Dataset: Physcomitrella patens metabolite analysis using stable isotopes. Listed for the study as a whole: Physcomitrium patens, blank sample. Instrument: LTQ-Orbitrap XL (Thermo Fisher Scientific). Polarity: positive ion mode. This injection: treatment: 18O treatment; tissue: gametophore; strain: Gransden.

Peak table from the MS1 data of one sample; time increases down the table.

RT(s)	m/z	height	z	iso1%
1210	391.160	5.2e4	-	-
1210	393.164	4.0e4	-	-
1210	408.186	3.7e4	-	-
1210	332.872	3.5e4	3	40
1210	410.191	2.9e4	-	-
1210	238.201	2.1e4	1	14
1213	476.307	6.8e4	1	20
1213	280.121	6.3e4	-	-
1213	282.126	3.4e4	-	-
1215	400.124	8.7e4	1	15
1215	402.128	3.7e4	-	-
1215	443.170	2.8e4	1	40
1215	491.212	2.3e4	-	-
1218	460.145	7.9e4	1	16
1218	425.108	4.0e4	1	22
1218	275.160	3.7e4	-	-
1218	443.118	3.7e4	-	-
1220	309.191	1.6e5	1	15
1220	147.138	1.2e5	1	6
1220	311.195	9.9e4	1	16
1220	149.142	7.3e4	1	6
1220	348.192	3.5e4	-	-
1220	129.127	2.5e4	-	-
1220	258.243	2.4e4	-	-
1220	337.092	1.7e4	-	-
1223	326.217	9.9e4	1	15
1223	430.135	9.3e4	1	18
1223	328.222	5.9e4	-	-
1223	508.239	4.1e4	1	18
1223	424.181	4.0e4	-	-
1223	822.246	1.8e4	-	-
1223	473.202	1.7e4	-	-
1228	468.161	1.5e5	1	20
1228	436.171	8.7e4	1	27
1228	287.239	7.6e4	-	-
1228	287.227	7.5e4	-	-
1228	287.226	6.4e4	-	-
1228	288.231	2.9e4	-	-
1228	742.703	2.7e4	1	41
1228	416.228	2.6e4	-	-
1228	743.104	2.6e4	-	-
1228	742.102	2.4e4	-	-
1228	742.504	2.3e4	1	32
1228	742.904	2.3e4	1	31
1228	743.305	2.3e4	-	-
1228	742.303	2.2e4	-	-
1228	113.133	1.9e4	-	-
1228	927.627	1.9e4	2	92
1228	384.187	1.8e4	-	-
1230	548.227	6.5e4	1	26
1230	350.207	5.6e4	1	13
1230	198.149	2.9e4	-	-
1230	474.161	2.7e4	1	16
1232	346.132	1.1e5	1	14
1232	307.175	6.7e4	1	12
1232	145.122	2.6e4	-	-
1235	158.003	1.7e5	-	-
1235	274.238	6.5e4	-	-
1237	102.091	9.7e4	-	-
1237	294.097	3.9e4	-	-
1237	516.201	1.8e4	1	28
1240	492.244	7.1e4	1	20
1240	389.144	6.6e4	1	12
1240	328.233	1.8e4	-	-
1242	376.223	5.9e4	1	19
1242	520.333	5.5e4	1	18
1242	457.207	5.4e4	1	19
1242	522.182	4.1e4	1	21
1242	287.113	3.4e4	-	-
1242	506.217	3.1e4	1	18
1242	332.197	2.2e4	-	-
1242	439.196	2.0e4	-	-
1245	332.153	1.1e5	1	17
1245	231.050	9.8e4	1	7
1245	305.123	8.2e4	1	11
1245	289.176	6.3e4	-	-
1245	260.258	4.1e4	1	17
1245	411.092	3.3e4	-	-
1245	127.039	3.3e4	-	-
1245	416.228	2.1e4	-	-
1245	209.543	1.7e4	-	-
1247	377.169	1.5e5	1	16
1247	395.180	1.5e5	1	15
1247	158.961	1.4e5	-	-
1247	357.154	8.9e4	1	18
1247	414.211	8.6e4	1	13
1247	352.233	8.1e4	1	14
1247	251.065	5.4e4	-	-
1247	397.184	5.4e4	1	16
1247	379.173	5.4e4	1	20
1247	262.129	4.3e4	-	-
1247	145.122	4.3e4	-	-
1247	359.159	4.0e4	1	19
1247	339.144	3.8e4	1	15
1247	324.202	3.4e4	-	-
1247	377.087	2.1e4	-	-
1247	338.217	2.0e4	-	-
1247	206.066	1.8e4	-	-
1249	307.175	1.1e5	1	14
1252	352.160	7.0e4	1	15
1254	249.061	1.6e5	1	7
1254	702.224	4.4e4	-	-
1254	420.150	2.8e4	-	-
1254	438.048	1.7e4	-	-
1257	468.161	1.6e5	1	22
1257	461.195	7.8e4	1	15
1257	145.050	3.2e4	-	-
1257	388.160	1.7e4	-	-
1262	102.091	1.1e5	-	-
1262	429.176	5.4e4	1	22
1262	459.222	5.0e4	-	-
1262	475.174	2.1e4	-	-
1262	404.155	1.7e4	-	-
1264	425.108	1.5e5	1	18
1264	536.343	9.6e4	1	34
1264	443.118	5.7e4	-	-
1264	386.646	5.5e4	2	31
1264	411.168	2.8e4	-	-
1264	409.164	2.8e4	-	-
1264	660.271	2.3e4	-	-
1264	393.140	2.0e4	-	-
1266	311.097	9.2e4	1	9
1266	111.020	7.5e4	-	-
1266	287.262	7.4e4	-	-
1266	293.087	5.9e4	-	-
1266	287.183	3.7e4	-	-
1266	112.018	2.8e4	-	-
1266	287.296	2.3e4	-	-
1266	522.182	2.0e4	-	-
1266	287.314	1.8e4	2	35
1268	859.684	1.4e5	-	-
1268	200.165	5.6e4	1	14
1268	288.248	4.3e4	-	-
1268	275.076	3.9e4	-	-
1268	132.102	2.3e4	-	-
1268	636.454	1.7e4	-	-
1269	287.224	1.2e5	-	-
1269	287.212	1.1e5	1	17
1269	287.248	1.1e5	1	14
1269	287.249	9.4e4	1	16
1269	287.215	9.1e4	1	20
1269	287.252	8.6e4	1	17
1269	287.202	8.6e4	1	14
1269	287.265	7.6e4	-	-
1269	287.208	7.5e4	1	16
1269	287.193	6.1e4	-	-
1269	287.283	6.1e4	-	-
1269	287.180	5.8e4	1	10
1269	564.359	5.3e4	1	24
1269	287.190	4.8e4	-	-
1269	287.274	4.8e4	-	-
1269	287.152	3.8e4	2	46
1269	287.311	3.1e4	-	-
1269	287.298	2.9e4	-	-
1269	392.218	2.8e4	-	-
1269	287.798	2.8e4	-	-
1269	287.174	2.4e4	2	26
1269	197.731	2.3e4	-	-
1269	287.321	2.3e4	2	34
1269	287.302	2.1e4	2	41
1269	188.642	1.8e4	-	-
1269	651.266	1.8e4	-	-
1269	287.344	1.7e4	3	35
1269	286.669	1.7e4	-	-
1269	188.627	1.7e4	-	-
1269	287.103	1.7e4	3	81
1271	111.117	1.4e5	1	5
1271	129.127	1.2e5	1	7
1271	287.258	9.0e4	1	16
1271	287.196	2.9e4	-	-
1271	287.167	2.9e4	3	33
1274	288.231	1.0e5	-	-
1274	339.174	3.4e4	-	-
1274	147.138	2.9e4	-	-
1274	797.324	2.9e4	1	38
1276	171.149	1.4e5	-	-
1276	801.332	2.0e4	1	37
1278	468.161	1.3e5	1	21
1278	110.020	7.6e4	-	-
1280	436.342	3.1e4	-	-
1280	344.254	2.1e4	-	-
1280	282.222	1.7e4	-	-
1283	476.166	3.5e4	-	-
1283	173.030	2.3e4	-	-
1283	478.171	1.9e4	-	-
1285	317.123	1.1e5	1	13
1285	357.215	7.1e4	2	31
1285	536.343	5.7e4	1	22
1285	335.134	4.1e4	-	-
1285	713.422	4.0e4	1	29
1285	299.113	3.7e4	-	-
1285	357.116	2.3e4	-	-
1285	389.053	2.1e4	-	-
1285	380.191	1.9e4	-	-
1285	195.101	1.7e4	-	-
1288	362.207	5.7e4	-	-
1288	210.149	5.6e4	-	-
1288	193.122	4.1e4	-	-
1288	526.809	2.4e4	2	46
1288	364.212	1.7e4	-	-
